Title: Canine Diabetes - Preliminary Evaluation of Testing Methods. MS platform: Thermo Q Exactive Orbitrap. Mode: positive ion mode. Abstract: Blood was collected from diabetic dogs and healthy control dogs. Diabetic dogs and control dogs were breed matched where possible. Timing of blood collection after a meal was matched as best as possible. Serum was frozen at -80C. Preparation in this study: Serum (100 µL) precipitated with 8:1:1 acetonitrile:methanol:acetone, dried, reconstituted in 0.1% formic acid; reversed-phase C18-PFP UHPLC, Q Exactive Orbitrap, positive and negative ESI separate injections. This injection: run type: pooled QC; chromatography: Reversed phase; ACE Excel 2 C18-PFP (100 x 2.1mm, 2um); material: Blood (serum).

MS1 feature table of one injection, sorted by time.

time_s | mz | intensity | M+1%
957 | 89.0080 | 4.7e5 | -
957 | 81.5203 | 2.5e5 | -
957 | 70.9909 | 2.2e5 | -
957 | 128.1180 | 2.1e5 | -
957 | 126.1025 | 1.8e5 | -
957 | 112.0865 | 1.1e5 | -
957 | 92.5031 | 3.4e5 | -
958 | 89.5070 | 4.6e5 | -
958 | 91.0083 | 3.9e5 | -
958 | 112.0488 | 1.3e5 | -
959 | 111.0506 | 2.9e5 | -
959 | 119.0133 | 9.9e4 | -
959 | 92.0063 | 1.4e5 | -
959 | 119.0601 | 1.0e5 | -
960 | 91.0083 | 3.9e5 | -
960 | 160.9824 | 1.8e5 | 12
960 | 256.2626 | 6.5e5 | 19
960 | 81.5204 | 2.3e5 | -
960 | 97.0760 | 3.4e5 | -
960 | 87.0915 | 1.5e5 | -
960 | 87.0552 | 1.3e5 | -
961 | 90.5043 | 4.8e5 | -
961 | 113.0705 | 3.3e5 | -
961 | 103.0863 | 3.2e5 | -
961 | 128.1180 | 2.4e5 | -
961 | 140.0816 | 1.3e5 | -
961 | 128.0817 | 1.1e5 | -
961 | 81.5203 | 2.3e5 | -
961 | 92.0061 | 1.2e5 | -
961 | 284.9100 | 2.6e5 | -
961 | 70.9909 | 1.9e5 | -
961 | 838.6222 | 1.7e5 | -
961 | 92.5031 | 2.9e5 | -
961 | 332.2784 | 1.3e5 | -
962 | 315.2520 | 5.9e5 | 21
962 | 337.2337 | 1.9e5 | 23
962 | 70.9909 | 2.2e5 | -
962 | 752.5577 | 1.4e5 | -
962 | 111.9866 | 1.3e5 | -
962 | 128.1180 | 2.8e5 | -
962 | 126.1024 | 2.0e5 | -
962 | 92.0060 | 1.3e5 | -
963 | 108.0557 | 1.3e5 | -
963 | 811.6631 | 1.2e5 | -
963 | 94.0450 | 1.0e5 | -
963 | 84.0575 | 1.0e5 | -
963 | 87.0915 | 1.2e5 | -
963 | 92.5031 | 2.9e5 | -
963 | 81.5203 | 2.4e5 | -
963 | 89.5065 | 5.2e5 | -
963 | 113.0705 | 4.3e5 | -
963 | 255.6445 | 2.1e5 | 36
963 | 140.0815 | 1.8e5 | -
964 | 331.2831 | 1.2e5 | -
964 | 91.0054 | 1.5e5 | -
964 | 820.6252 | 2.7e5 | -
964 | 81.5203 | 2.2e5 | -
964 | 112.0488 | 1.3e5 | -
964 | 92.0060 | 1.3e5 | -
964 | 93.5030 | 9.9e4 | -
965 | 89.0080 | 4.4e5 | -
965 | 111.0503 | 2.9e5 | -
965 | 389.2673 | 1.4e5 | 34
965 | 429.2601 | 1.1e5 | -
965 | 89.5065 | 5.0e5 | -
965 | 92.5031 | 3.4e5 | -
965 | 84.0573 | 1.1e5 | -
965 | 282.2781 | 1.9e5 | -
966 | 81.5203 | 2.1e5 | -
966 | 140.0679 | 2.6e5 | -
967 | 81.5203 | 1.8e5 | -
967 | 92.0059 | 1.4e5 | -
967 | 91.0083 | 3.7e5 | -
967 | 84.0576 | 1.1e5 | -
967 | 89.0080 | 4.1e5 | -
967 | 87.0916 | 1.3e5 | -
968 | 89.5065 | 5.2e5 | -
968 | 103.0864 | 2.9e5 | -
968 | 422.2888 | 1.7e5 | -
968 | 128.0817 | 1.3e5 | -
968 | 427.2430 | 1.6e5 | -
968 | 81.5203 | 2.0e5 | -
968 | 127.1115 | 4.7e5 | -
969 | 111.0543 | 1.2e5 | -
969 | 452.2389 | 2.3e5 | -
970 | 113.0705 | 5.1e5 | -
970 | 99.0552 | 4.8e5 | -
970 | 103.0864 | 3.6e5 | -
970 | 81.0447 | 3.5e5 | -
970 | 81.5203 | 2.4e5 | -
970 | 126.1024 | 2.3e5 | -
970 | 140.0815 | 1.9e5 | -
970 | 87.0552 | 1.8e5 | -
970 | 112.0865 | 1.6e5 | -
970 | 128.0817 | 1.2e5 | -
970 | 123.0797 | 1.0e5 | -
970 | 70.9910 | 2.2e5 | -
970 | 432.7549 | 1.5e5 | -
970 | 89.0080 | 3.8e5 | -
970 | 91.0083 | 3.6e5 | -
970 | 110.9886 | 3.2e5 | -
970 | 92.0060 | 1.2e5 | -
971 | 89.5066 | 5.6e5 | -
971 | 109.0224 | 3.3e5 | -
971 | 112.0507 | 9.8e4 | -
971 | 128.1180 | 2.6e5 | -
971 | 126.1024 | 2.0e5 | -
971 | 128.0817 | 1.2e5 | -
972 | 91.0054 | 1.7e5 | -
972 | 111.0540 | 1.6e5 | -
972 | 111.9856 | 1.2e5 | -
972 | 89.5066 | 5.1e5 | -
972 | 92.5031 | 3.1e5 | -
972 | 103.0864 | 2.0e5 | -
972 | 70.9909 | 2.0e5 | -
972 | 87.0915 | 1.1e5 | -
972 | 91.0083 | 3.7e5 | -
972 | 113.0704 | 2.9e5 | -
972 | 140.0815 | 1.5e5 | -
973 | 92.5031 | 3.2e5 | -
973 | 89.0080 | 3.9e5 | -
973 | 78.9987 | 9.9e4 | -
973 | 81.5203 | 2.2e5 | -
974 | 111.0509 | 3.0e5 | -
974 | 92.0062 | 1.1e5 | -
974 | 818.6066 | 1.1e5 | -
974 | 91.0082 | 3.5e5 | -
975 | 110.9895 | 2.8e5 | -
975 | 111.9866 | 1.1e5 | -
975 | 92.0059 | 1.1e5 | -
975 | 103.0864 | 2.7e5 | -
975 | 87.0916 | 1.6e5 | -
976 | 81.5203 | 2.1e5 | -
976 | 92.5030 | 2.8e5 | -
976 | 91.0083 | 3.5e5 | -
976 | 111.0506 | 3.1e5 | -
976 | 112.0484 | 1.3e5 | -
977 | 89.0080 | 3.6e5 | -
977 | 113.0705 | 3.3e5 | -
977 | 110.9894 | 3.0e5 | -
977 | 126.1024 | 1.8e5 | -
977 | 140.0816 | 1.3e5 | -
977 | 111.9866 | 1.1e5 | -
977 | 128.1180 | 2.0e5 | -
977 | 89.0080 | 3.5e5 | -
978 | 92.0062 | 1.4e5 | -
978 | 81.5203 | 2.2e5 | -
978 | 92.5031 | 3.3e5 | -
979 | 81.5203 | 2.0e5 | -
979 | 92.0061 | 1.2e5 | -
979 | 70.9909 | 1.9e5 | -
980 | 85.0759 | 6.5e5 | -
980 | 113.0704 | 3.8e5 | -
980 | 89.0080 | 3.9e5 | -
980 | 111.9866 | 1.1e5 | -
981 | 89.5066 | 4.6e5 | -
981 | 91.0083 | 3.8e5 | -
982 | 92.0062 | 1.4e5 | -
982 | 91.0081 | 3.4e5 | -
982 | 103.0863 | 2.6e5 | -
982 | 87.0916 | 1.9e5 | -
982 | 100.0110 | 1.5e5 | -
983 | 114.5182 | 1.0e5 | -
983 | 70.9910 | 1.8e5 | -
983 | 113.0705 | 3.9e5 | -
983 | 91.0083 | 3.7e5 | -
983 | 126.1025 | 2.2e5 | -
983 | 123.0794 | 1.1e5 | -
984 | 81.5203 | 2.7e5 | -
985 | 111.0507 | 2.9e5 | -
985 | 84.0575 | 1.0e5 | -
985 | 89.5066 | 4.7e5 | -
985 | 89.0080 | 3.5e5 | -
985 | 445.3339 | 1.3e5 | -
985 | 92.0062 | 1.3e5 | -
985 | 828.5484 | 1.2e5 | -
985 | 111.9862 | 1.0e5 | -
986 | 89.5065 | 4.4e5 | -
987 | 89.0080 | 3.5e5 | -
987 | 87.0916 | 1.7e5 | -
987 | 108.0683 | 1.2e5 | -
988 | 110.0714 | 5.6e5 | -
988 | 113.0705 | 5.6e5 | -
988 | 103.0864 | 2.8e5 | -
988 | 128.1180 | 2.7e5 | -
988 | 140.0816 | 2.3e5 | -
988 | 122.0710 | 2.3e5 | -
988 | 126.1024 | 2.2e5 | -
988 | 112.0864 | 1.4e5 | -
988 | 128.0817 | 1.3e5 | -
988 | 92.5031 | 2.9e5 | -
988 | 431.7472 | 1.3e5 | -
988 | 89.5065 | 4.6e5 | -
988 | 81.5203 | 2.0e5 | -
989 | 89.0080 | 3.5e5 | -
989 | 74.0600 | 3.6e5 | -
989 | 140.0816 | 1.5e5 | -
989 | 113.0704 | 3.2e5 | -
989 | 111.0532 | 2.4e5 | -
989 | 111.1423 | 1.0e5 | -
989 | 78.9987 | 9.9e4 | -
989 | 110.9886 | 3.0e5 | -
989 | 111.9862 | 1.1e5 | -
990 | 92.5031 | 3.0e5 | -
990 | 84.0575 | 1.1e5 | -
990 | 89.0080 | 3.7e5 | -
990 | 70.9909 | 2.1e5 | -
990 | 420.7552 | 1.8e5 | -
991 | 85.0759 | 6.6e5 | -
991 | 103.0863 | 1.2e5 | -
991 | 87.0915 | 1.1e5 | -
991 | 89.5065 | 4.9e5 | -
991 | 92.5031 | 3.2e5 | -
991 | 91.0083 | 3.8e5 | -
992 | 818.6028 | 1.0e5 | -
992 | 70.9909 | 1.7e5 | -
993 | 81.5203 | 2.4e5 | -
993 | 111.0507 | 3.1e5 | -
993 | 92.0062 | 1.3e5 | -
994 | 89.5065 | 4.8e5 | -
994 | 421.2570 | 1.0e5 | -
994 | 89.0080 | 3.6e5 | -
994 | 111.9866 | 1.1e5 | -
994 | 85.0759 | 5.7e5 | -
994 | 84.0574 | 1.0e5 | -
995 | 113.0704 | 3.1e5 | -
995 | 70.9909 | 1.9e5 | -
995 | 126.1024 | 1.3e5 | -
995 | 140.0816 | 1.2e5 | -
995 | 128.1179 | 1.2e5 | -
995 | 85.0759 | 4.5e5 | -
995 | 89.5065 | 5.0e5 | -
995 | 84.0575 | 1.0e5 | -
996 | 110.9884 | 2.6e5 | -
996 | 92.5031 | 3.2e5 | -
997 | 149.0227 | 2.8e5 | -
997 | 286.6421 | 1.5e5 | -
997 | 429.3714 | 1.2e5 | -
997 | 84.0575 | 1.0e5 | -
997 | 91.0081 | 2.9e5 | -
997 | 413.2646 | 2.1e5 | 31
997 | 92.0060 | 1.1e5 | -
998 | 285.6445 | 2.7e5 | 45
998 | 89.0080 | 3.5e5 | -
998 | 81.5203 | 2.3e5 | -
998 | 111.0508 | 3.0e5 | -
998 | 70.9909 | 1.7e5 | -
998 | 92.0062 | 1.3e5 | -
999 | 820.6262 | 2.8e5 | -
999 | 730.5350 | 1.4e5 | -
999 | 111.9870 | 1.2e5 | -
999 | 110.9903 | 3.1e5 | -
999 | 84.0574 | 1.1e5 | -
1000 | 89.5069 | 4.7e5 | -
1000 | 81.5203 | 2.2e5 | -
1000 | 140.9954 | 3.0e5 | -
1000 | 70.9909 | 1.9e5 | -
1000 | 92.0061 | 1.2e5 | -
1000 | 114.5180 | 1.0e5 | -
1001 | 92.5031 | 3.1e5 | -
1001 | 628.1931 | 6.4e5 | 59
1001 | 110.9868 | 1.2e5 | -
1001 | 421.7609 | 1.5e5 | -
1001 | 633.1476 | 1.2e5 | -
1002 | 91.0082 | 3.4e5 | -
1002 | 358.3666 | 3.0e5 | -
1002 | 92.0061 | 1.1e5 | -
1002 | 89.5065 | 5.5e5 | -
1003 | 91.0082 | 3.7e5 | -
1003 | 92.0061 | 1.1e5 | -
1003 | 84.0636 | 7.6e5 | -
1003 | 84.0575 | 1.2e5 | -
1003 | 70.9909 | 1.9e5 | -
1004 | 109.0224 | 3.9e5 | -
1004 | 91.0083 | 3.6e5 | -
1004 | 110.0229 | 2.3e5 | -
1004 | 811.6651 | 1.6e5 | -
1005 | 84.0636 | 7.9e5 | -
1005 | 74.0600 | 4.4e5 | -
1005 | 81.0447 | 2.3e5 | -
1006 | 228.1951 | 2.4e5 | -
1006 | 84.0575 | 1.2e5 | -
1006 | 408.7455 | 1.9e5 | 48
1006 | 111.0513 | 2.9e5 | -
1006 | 131.5738 | 1.0e5 | -
1007 | 89.5065 | 6.4e5 | -
1007 | 81.5203 | 2.3e5 | -
1007 | 92.5031 | 3.1e5 | -
1007 | 145.9536 | 1.2e5 | -
1007 | 84.0574 | 1.5e5 | -
1007 | 134.5294 | 3.9e5 | -
1007 | 70.9909 | 2.0e5 | -
1007 | 141.5279 | 1.7e5 | -
1008 | 91.0083 | 3.4e5 | -
1008 | 764.5192 | 1.0e5 | 47
1008 | 125.0820 | 4.8e5 | -
1008 | 407.7470 | 3.6e5 | -
1008 | 84.0575 | 1.4e5 | -
1008 | 89.0080 | 3.7e5 | -
1008 | 185.9890 | 3.1e5 | -
1008 | 114.5181 | 1.1e5 | -
1008 | 408.2486 | 2.1e5 | -
1009 | 89.5065 | 4.9e5 | -
1009 | 81.0447 | 2.7e5 | -
1009 | 70.9909 | 1.9e5 | -
1009 | 84.0575 | 1.4e5 | -
1009 | 110.0229 | 2.2e5 | -
1009 | 138.5410 | 1.3e5 | -
1010 | 248.1697 | 2.1e5 | -
1010 | 110.9885 | 2.7e5 | -
1010 | 116.5238 | 1.1e5 | -
1010 | 131.4928 | 1.0e5 | -
1010 | 71.0604 | 1.5e5 | -
1010 | 130.5332 | 1.4e5 | -
1010 | 230.1393 | 1.1e5 | -
1011 | 74.0600 | 4.5e5 | -
1011 | 111.0508 | 2.5e5 | -
1011 | 92.0062 | 1.3e5 | -
1012 | 81.0447 | 3.4e5 | -
1012 | 788.6051 | 3.7e5 | -
1012 | 91.0083 | 3.3e5 | -
1012 | 143.9583 | 2.8e5 | -
1012 | 106.0455 | 1.6e5 | -
1012 | 147.9832 | 1.3e5 | -
1013 | 145.9850 | 2.6e5 | -
1013 | 102.0657 | 1.8e5 | -
1013 | 84.0574 | 1.4e5 | -
1013 | 744.5903 | 3.0e5 | -
1013 | 152.0463 | 2.0e5 | -
1013 | 215.9827 | 1.6e5 | -
1013 | 114.0912 | 1.2e5 | -
1013 | 188.9779 | 3.2e5 | -
1013 | 72.0808 | 1.1e5 | -
1013 | 92.5031 | 3.2e5 | -
1013 | 757.5551 | 2.9e5 | -
1013 | 785.6522 | 2.4e5 | -
1014 | 111.0507 | 2.7e5 | -
1014 | 81.5203 | 2.6e5 | -
1014 | 70.9909 | 1.8e5 | -
1014 | 112.0488 | 1.0e5 | -
1014 | 165.1130 | 4.6e5 | -
1014 | 134.0316 | 1.7e5 | -
1014 | 183.0095 | 1.4e5 | -
1014 | 171.1487 | 3.0e5 | -
1014 | 742.5730 | 2.1e5 | -
1014 | 230.0041 | 1.3e5 | -
1014 | 111.0661 | 1.4e5 | -
1014 | 94.0450 | 1.0e5 | -
1015 | 92.5031 | 2.7e5 | -
1015 | 84.0575 | 1.8e5 | -
1016 | 94.0650 | 1.6e5 | -
1016 | 177.1130 | 1.3e5 | -
1016 | 143.0812 | 2.9e5 | -
1016 | 181.0140 | 2.7e5 | -
1016 | 92.0060 | 1.3e5 | -
1016 | 112.0491 | 1.0e5 | -
1016 | 111.0510 | 2.7e5 | -
1016 | 353.2180 | 1.3e5 | -
1016 | 131.5723 | 1.1e5 | -
1017 | 123.0914 | 3.0e5 | -
1017 | 110.0229 | 2.1e5 | -
1017 | 74.0964 | 1.4e5 | -
1017 | 84.0575 | 1.4e5 | -
1017 | 89.5064 | 4.7e5 | -
1017 | 81.5203 | 2.4e5 | -
1017 | 70.9909 | 1.9e5 | -
1017 | 89.0080 | 2.6e5 | -
1017 | 102.1276 | 1.0e5 | -
1017 | 103.9550 | 2.3e5 | -
1017 | 270.3146 | 1.8e5 | -
1017 | 92.0061 | 1.2e5 | -
1017 | 81.5202 | 2.4e5 | -
1018 | 89.0080 | 2.7e5 | -
1018 | 92.5031 | 2.5e5 | -
1018 | 108.0807 | 1.5e5 | -
1019 | 122.0962 | 2.0e5 | -
1019 | 105.9533 | 1.1e5 | -
1019 | 227.0153 | 1.8e5 | -
1019 | 187.9834 | 1.5e5 | -
1019 | 217.9789 | 1.2e5 | -
1019 | 137.1071 | 1.1e5 | -
1019 | 418.7394 | 1.1e5 | 50
1019 | 756.5515 | 5.8e5 | -
1019 | 182.0220 | 1.8e5 | -
1019 | 745.5925 | 1.5e5 | -
1020 | 110.9886 | 3.0e5 | -
1020 | 111.9858 | 1.2e5 | -
1020 | 802.5325 | 1.2e5 | -
1020 | 131.4925 | 1.1e5 | -
1020 | 813.6129 | 3.5e5 | 27
1020 | 766.5732 | 1.0e5 | 58
1020 | 91.0083 | 3.1e5 | -
1020 | 434.7621 | 1.6e5 | -
1020 | 89.0080 | 3.1e5 | -
1020 | 433.7630 | 2.7e5 | 47
1020 | 111.0514 | 2.7e5 | -
1020 | 81.5204 | 2.5e5 | -
1020 | 833.5843 | 2.5e5 | -
1020 | 123.0487 | 1.1e5 | -
1020 | 131.5730 | 1.0e5 | -
